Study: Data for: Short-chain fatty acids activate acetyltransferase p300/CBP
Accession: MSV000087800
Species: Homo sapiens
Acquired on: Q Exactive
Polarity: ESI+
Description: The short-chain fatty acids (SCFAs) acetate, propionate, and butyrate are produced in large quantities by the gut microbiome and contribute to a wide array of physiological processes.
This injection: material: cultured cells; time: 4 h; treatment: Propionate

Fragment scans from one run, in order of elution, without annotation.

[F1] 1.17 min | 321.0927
62.9828 100
233.0405 48
229.0091 15
219.0247 4
234.0437 3
247.0558 3
133.0239 2
186.9985 1

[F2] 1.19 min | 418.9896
104.9931 100
80.9488 80
186.9961 31
82.9459 16
220.9101 13
172.9803 9
244.9549 4
90.9776 4
222.9070 3
92.0425 3
189.8646 2
282.1255 2
206.7919 2
231.1283 2
133.9258 2

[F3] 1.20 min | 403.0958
233.0405 100
62.9828 63
229.0094 27
247.0554 8
112.8964 8
234.0440 7
96.9225 5
275.0516 5
271.7479 4
92.0435 4
283.0317 3
68.0074 3
378.1718 3
113.9553 3
137.9864 3

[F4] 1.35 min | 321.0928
62.9828 100
233.0404 46
229.0094 13
234.0432 4
133.0241 4
247.0553 2
219.0250 2
158.9665 1
186.9986 1
82.9013 1
185.8294 1

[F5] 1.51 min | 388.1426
275.9482 100
112.0222 34
276.9520 20
277.9437 12
278.9464 6
278.9573 4
165.9416 2
293.9585 1

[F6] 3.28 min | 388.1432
275.9480 100
276.9558 42
112.0222 35
278.9465 20
277.9439 10
278.9578 6
294.9662 5
277.9583 5
183.9521 3
165.9406 3
296.9669 2
293.9587 2

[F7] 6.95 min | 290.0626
143.9942 100
147.0761 27
179.0482 26
112.0222 26
145.9899 11
88.0402 10
101.0710 5
144.9974 5
60.0446 5
231.0265 4
111.0143 2
120.0119 2
113.0253 1

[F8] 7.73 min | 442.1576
442.1575 100
396.1522 35
397.1553 9
262.0916 5
294.0810 5
278.1096 3
295.0841 1
279.1139 1

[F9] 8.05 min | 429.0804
325.0873 100
429.0794 41
329.1210 35
326.0907 20
300.0920 16
304.0885 13
303.1051 12
286.0975 6
330.1238 5
311.8720 4
92.0422 4
88.9319 3
387.8979 3
302.1323 3
349.8784 3
59.9841 3
269.1529 3
57.0308 2
52.0580 2

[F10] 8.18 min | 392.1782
392.1782 100
346.1728 32
347.1763 7
278.1100 2
149.0238 2
98.0434 1
262.0902 1
348.1792 1

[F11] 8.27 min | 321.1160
279.0941 100
280.0976 19
62.9828 2
304.0893 2
219.0576 2

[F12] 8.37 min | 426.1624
426.1626 100
380.1571 36
381.1603 10
294.0807 4
262.0912 4
382.1641 1
278.1100 1
263.0947 1

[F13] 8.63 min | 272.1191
272.1189 100
128.0502 1

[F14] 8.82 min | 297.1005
297.1003 100
211.0584 24
271.0797 20
225.0736 13
133.0654 6
271.1114 4
141.0314 3
184.1860 3

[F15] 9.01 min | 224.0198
222.0246 100
111.0144 63
113.0101 44
224.0202 37
112.0176 20
189.0291 4
190.0371 4
187.0331 4
189.0447 4
67.0426 3
188.0426 3
80.0505 3
114.0135 3
112.0138 2
144.9818 2

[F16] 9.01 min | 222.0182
111.0143 100
188.0412 9
187.0331 8
112.0176 6
113.0100 4
67.0425 4
142.9856 3

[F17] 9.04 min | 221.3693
111.0143 100
188.0411 9
187.0330 9
112.0176 5
113.0101 4
67.0426 4
142.9857 3

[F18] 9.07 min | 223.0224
221.0210 100
111.0144 23
112.0176 4
113.0101 3
188.0417 2
187.0332 1

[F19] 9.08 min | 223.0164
221.0210 100
223.0167 49
111.0144 47
112.0176 7
113.0102 7
187.0330 4
188.0415 3
67.0427 2
80.0504 1
189.0443 1

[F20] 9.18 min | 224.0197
222.0246 100
111.0144 52
224.0203 40
113.0102 38
112.0177 18
190.0368 4
189.0450 3
67.0426 3
189.0290 3
80.0505 2
187.0331 2
188.0430 2
114.0134 2
144.9824 2
188.0360 1

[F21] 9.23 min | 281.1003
279.0941 100
219.0577 17
281.1002 17
220.0610 9
201.0470 3
202.0500 1

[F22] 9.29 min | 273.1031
273.1030 100
245.1078 1

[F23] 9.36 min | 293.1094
293.1098 100
157.0500 15
221.1181 3
219.0585 3
233.0733 2
203.0927 1
215.0632 1
277.1806 1

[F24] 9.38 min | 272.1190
272.1190 100
272.2953 2

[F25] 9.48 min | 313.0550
313.0551 100
253.0187 12
273.1030 9
209.1180 4
219.0577 3
297.1142 2
237.1131 2
255.0157 2
254.0224 1
238.1159 1
210.1211 1
235.0078 1
201.0473 1

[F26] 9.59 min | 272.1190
272.1190 100
270.1032 1

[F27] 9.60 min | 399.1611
399.1615 100
270.1040 3
372.1514 1
382.1333 1

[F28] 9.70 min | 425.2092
311.1301 100
286.1222 69
312.1334 22
287.1282 17
270.1036 5
380.1871 3
92.0429 2
339.1558 1
269.9844 1
128.9932 1
201.0543 1
102.0817 1
86.0396 1

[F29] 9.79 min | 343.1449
273.1029 100
274.1063 18
297.1142 16
287.1299 10
288.1138 7
298.1178 6
270.1031 4
186.0669 2
325.1452 2

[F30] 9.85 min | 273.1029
273.1031 100
271.0877 1

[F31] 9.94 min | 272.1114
272.1103 100
161.0965 22
133.0652 19
112.0222 3
255.0925 3
152.0168 3
128.0502 2
238.1234 1
162.1049 1
162.0991 1
134.0684 1
124.0222 1
245.1082 1
105.0705 1
146.0605 1
58.0662 1
226.1345 1
211.1001 1

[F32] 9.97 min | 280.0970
280.0975 100
219.0578 41
201.0472 11
220.0612 5
158.0534 4
157.0501 3

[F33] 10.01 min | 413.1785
355.1255 100
59.0615 56
356.1289 25
119.0861 25
270.1034 19
269.0954 17
271.1115 12
287.1303 6
355.1027 2
397.1469 2
272.1151 2
355.1485 2
384.1488 2
92.0422 1
256.0998 1
257.1084 1
357.1327 1
277.0782 1
178.2111 1
147.1342 1

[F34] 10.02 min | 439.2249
311.1299 100
286.1221 73
312.1334 19
287.1271 16
270.1031 6
288.1318 2
394.2030 2
285.1139 2
313.1366 1

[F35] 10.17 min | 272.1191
272.1190 100
270.1034 4

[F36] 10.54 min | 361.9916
361.9917 100
251.9853 64
250.9775 63
111.0144 32
220.0134 21
219.0054 18
249.9696 13
187.0333 11
252.9880 6
217.9974 6
141.9785 6
253.9809 6
221.0213 5
328.0042 5
252.9730 4
142.9863 1
67.0427 1
112.0222 1
143.0607 1
222.0233 1

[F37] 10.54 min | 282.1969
282.1973 100
280.0976 2
143.0612 1

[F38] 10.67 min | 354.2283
85.0293 100
221.1180 75
175.1124 12
222.1212 11
203.1073 8
57.0710 6
86.0326 5
161.0964 3
95.0864 3
277.1807 1
57.0346 1
133.1013 1
109.1019 1
193.1233 1

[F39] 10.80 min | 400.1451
400.1452 100
296.2958 2
59.0615 1
100.0352 1
231.0929 1
92.0418 1

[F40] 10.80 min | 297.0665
295.0713 100
217.0244 58
218.0278 23
297.0669 19
219.0203 9
138.9769 4
185.0522 1
174.9981 1
183.0366 1
220.0244 1
